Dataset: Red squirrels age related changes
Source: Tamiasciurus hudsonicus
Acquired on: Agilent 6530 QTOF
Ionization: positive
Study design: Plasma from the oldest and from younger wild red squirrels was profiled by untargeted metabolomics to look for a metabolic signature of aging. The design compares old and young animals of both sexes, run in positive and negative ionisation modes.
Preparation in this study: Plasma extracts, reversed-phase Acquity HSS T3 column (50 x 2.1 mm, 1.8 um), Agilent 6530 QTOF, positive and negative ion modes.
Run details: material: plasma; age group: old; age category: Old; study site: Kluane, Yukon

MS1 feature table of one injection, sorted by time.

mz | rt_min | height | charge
289.179 | 19.62 | 6.2e3 | 1
461.256 | 19.63 | 3.7e3 | -
231.139 | 19.64 | 4.7e3 | 1
343.225 | 19.64 | 4.6e3 | -
536.335 | 19.64 | 3.4e3 | 1
263.165 | 19.65 | 7.9e3 | 1
849.687 | 19.65 | 3.6e3 | -
847.461 | 19.65 | 2.8e3 | -
181.123 | 19.66 | 4.7e3 | -
121.098 | 19.66 | 3.9e3 | -
237.184 | 19.66 | 3.7e3 | -
186.984 | 19.66 | 3.5e3 | -
371.209 | 19.66 | 3.2e3 | -
267.198 | 19.67 | 3.9e3 | -
435.201 | 19.68 | 1.1e4 | 1
874.963 | 19.68 | 2.8e3 | -
983.679 | 19.69 | 6.3e3 | 1
681.311 | 19.69 | 4.5e3 | -
565.305 | 19.69 | 4.4e3 | 1
275.167 | 19.69 | 3.0e3 | -
357.206 | 19.70 | 7.1e3 | 1
317.213 | 19.70 | 5.0e3 | -
414.323 | 19.70 | 5.2e3 | 1
313.237 | 19.71 | 5.9e3 | 1
333.207 | 19.73 | 4.2e3 | -
285.222 | 19.73 | 3.7e3 | 1
301.216 | 19.74 | 9.3e3 | 1
798.176 | 19.74 | 3.2e3 | -
396.311 | 19.75 | 6.8e3 | 1
277.191 | 19.75 | 3.5e3 | -
455.316 | 19.76 | 3.5e3 | 1
291.196 | 19.77 | 1.6e4 | 1
513.320 | 19.77 | 1.2e4 | 1
267.194 | 19.79 | 8.9e3 | 1
479.336 | 19.79 | 3.5e3 | 1
371.210 | 19.79 | 2.9e3 | -
501.317 | 19.79 | 2.8e3 | 1
227.201 | 19.80 | 7.0e3 | -
297.213 | 19.80 | 3.5e3 | -
237.185 | 19.80 | 5.0e3 | -
430.245 | 19.80 | 3.5e3 | -
311.219 | 19.80 | 2.9e3 | -
435.201 | 19.81 | 1.7e4 | 1
375.250 | 19.82 | 4.3e3 | -
359.231 | 19.83 | 4.0e3 | -
437.198 | 19.85 | 4.7e3 | -
357.206 | 19.85 | 1.2e4 | 1
221.155 | 19.85 | 4.9e3 | -
412.283 | 19.85 | 2.9e3 | -
235.170 | 19.86 | 1.6e4 | 1
372.312 | 19.86 | 1.2e4 | -
263.163 | 19.86 | 7.5e3 | 1
419.206 | 19.86 | 6.9e3 | 1
441.319 | 19.86 | 6.5e3 | 1
419.334 | 19.86 | 3.6e3 | -
140.993 | 19.86 | 3.4e3 | -
203.178 | 19.86 | 3.0e3 | -
349.061 | 19.86 | 2.8e3 | -
648.431 | 19.88 | 8.1e3 | 1
279.225 | 19.88 | 3.5e3 | -
395.210 | 19.88 | 3.2e3 | -
355.245 | 19.90 | 7.0e3 | 1
297.242 | 19.90 | 3.5e3 | -
305.174 | 19.91 | 4.9e3 | -
375.085 | 19.92 | 7.5e3 | 1
251.200 | 19.93 | 6.8e3 | -
353.104 | 19.93 | 6.4e3 | 1
279.206 | 19.93 | 4.2e3 | -
142.968 | 19.93 | 3.8e3 | -
249.159 | 19.93 | 3.0e3 | -
116.986 | 19.94 | 4.1e3 | -
385.292 | 19.94 | 3.1e3 | 1
303.160 | 19.95 | 1.2e4 | 1
943.527 | 19.95 | 4.1e3 | 1
140.992 | 19.95 | 3.3e3 | -
965.508 | 19.96 | 3.7e3 | 1
301.181 | 19.97 | 7.4e3 | 1
296.223 | 19.97 | 6.4e3 | -
265.180 | 19.97 | 5.2e3 | -
311.124 | 19.97 | 2.9e3 | -
420.279 | 19.98 | 7.5e3 | -
587.359 | 19.98 | 3.2e3 | 1
536.337 | 19.99 | 3.3e3 | -
421.277 | 19.99 | 2.9e3 | 1
159.023 | 20.01 | 1.1e4 | -
366.249 | 20.01 | 1.1e4 | -
375.251 | 20.01 | 9.3e3 | 1
434.170 | 20.01 | 4.7e3 | -
367.245 | 20.01 | 4.2e3 | 1
317.245 | 20.01 | 3.9e3 | -
214.603 | 20.01 | 2.9e3 | -
387.188 | 20.01 | 2.8e3 | -
331.213 | 20.02 | 1.2e4 | 1
961.700 | 20.02 | 9.4e3 | 1
433.178 | 20.02 | 9.4e3 | -
719.420 | 20.02 | 9.2e3 | 1
606.335 | 20.02 | 7.6e3 | 1
393.191 | 20.02 | 4.0e3 | -
351.228 | 20.02 | 3.9e3 | -
565.305 | 20.03 | 1.6e4 | 1
961.694 | 20.03 | 1.1e4 | 1
445.331 | 20.03 | 7.3e3 | 1
463.337 | 20.03 | 7.0e3 | -
339.251 | 20.03 | 6.2e3 | 1
336.229 | 20.03 | 5.3e3 | -
299.120 | 20.03 | 4.3e3 | -
193.159 | 20.03 | 4.2e3 | -
313.238 | 20.03 | 3.4e3 | -
622.305 | 20.04 | 4.4e3 | 1
252.128 | 20.04 | 3.1e3 | -
612.292 | 20.04 | 2.8e3 | 1
309.198 | 20.05 | 3.7e3 | -
323.217 | 20.05 | 3.3e3 | -
596.284 | 20.06 | 5.8e3 | -
437.209 | 20.06 | 3.6e3 | -
307.189 | 20.07 | 1.0e4 | 1
303.232 | 20.07 | 7.2e3 | -
321.240 | 20.07 | 4.1e3 | -
535.226 | 20.07 | 3.6e3 | 1
268.113 | 20.07 | 3.2e3 | -
514.302 | 20.08 | 7.8e3 | 1
291.229 | 20.08 | 4.6e3 | 1
479.267 | 20.08 | 3.1e3 | 1
330.253 | 20.10 | 1.1e4 | -
372.309 | 20.10 | 5.1e3 | -
186.983 | 20.10 | 4.1e3 | -
356.275 | 20.10 | 3.8e3 | -
145.955 | 20.11 | 4.4e3 | -
289.180 | 20.12 | 1.0e4 | 1
267.197 | 20.13 | 3.2e3 | -
158.999 | 20.14 | 8.9e3 | -
333.207 | 20.15 | 4.8e3 | -
311.222 | 20.15 | 3.3e3 | -
142.969 | 20.15 | 3.6e3 | -
522.287 | 20.16 | 8.1e3 | 1
184.987 | 20.17 | 9.8e3 | -
538.254 | 20.17 | 4.3e3 | 1
432.333 | 20.19 | 4.5e3 | -
281.174 | 20.20 | 1.5e4 | 1
305.174 | 20.20 | 5.2e3 | 1
259.186 | 20.20 | 3.4e3 | -
399.183 | 20.21 | 3.5e3 | 1
143.961 | 20.22 | 1.1e4 | -
249.186 | 20.22 | 1.0e4 | 1
365.230 | 20.22 | 4.0e3 | -
221.155 | 20.22 | 3.3e3 | -
365.139 | 20.22 | 3.2e3 | 1
301.143 | 20.23 | 7.8e3 | -
357.278 | 20.23 | 6.8e3 | 1
167.023 | 20.23 | 4.7e3 | -
330.264 | 20.23 | 4.0e3 | -
313.237 | 20.23 | 3.8e3 | 1
415.280 | 20.23 | 3.3e3 | -
635.377 | 20.24 | 5.5e3 | 1
149.021 | 20.24 | 3.1e3 | -
295.227 | 20.25 | 9.1e3 | 1
129.054 | 20.25 | 4.3e3 | -
277.214 | 20.25 | 3.4e3 | -
181.159 | 20.25 | 7.1e3 | 1
577.374 | 20.25 | 4.5e3 | 1
223.169 | 20.26 | 4.0e3 | -
140.994 | 20.26 | 3.9e3 | -
163.148 | 20.26 | 3.9e3 | -
265.179 | 20.26 | 2.8e3 | -
140.068 | 20.27 | 3.4e3 | -
310.235 | 20.30 | 6.4e3 | -
99.970 | 20.30 | 4.3e3 | -
288.254 | 20.30 | 5.2e3 | -
267.196 | 20.30 | 3.9e3 | -
291.195 | 20.30 | 3.7e3 | 1
251.200 | 20.31 | 3.2e3 | -
415.283 | 20.34 | 1.1e4 | 1
648.431 | 20.34 | 5.6e3 | 1
437.218 | 20.34 | 3.4e3 | -
425.232 | 20.35 | 1.2e4 | 1
521.275 | 20.35 | 5.2e3 | -
385.238 | 20.35 | 5.1e3 | 1
317.213 | 20.36 | 2.9e3 | -
386.326 | 20.37 | 2.8e3 | -
950.691 | 20.38 | 9.5e3 | -
261.148 | 20.38 | 8.8e3 | 1
953.239 | 20.38 | 6.8e3 | -
950.904 | 20.38 | 6.2e3 | -
955.012 | 20.38 | 3.9e3 | 1
955.793 | 20.38 | 3.8e3 | -
239.165 | 20.39 | 9.5e3 | 1
950.794 | 20.39 | 8.0e3 | -
953.345 | 20.39 | 6.7e3 | -
955.681 | 20.39 | 4.5e3 | -
953.474 | 20.39 | 4.4e3 | -
957.350 | 20.39 | 4.1e3 | -
959.563 | 20.39 | 2.9e3 | -
279.232 | 20.40 | 7.3e3 | 1
297.243 | 20.40 | 6.9e3 | 1
315.254 | 20.40 | 6.1e3 | 1
957.681 | 20.40 | 3.1e3 | -
957.470 | 20.40 | 3.4e3 | -
369.229 | 20.42 | 1.0e4 | 1
404.265 | 20.42 | 9.5e3 | 1
244.228 | 20.43 | 5.6e3 | 1
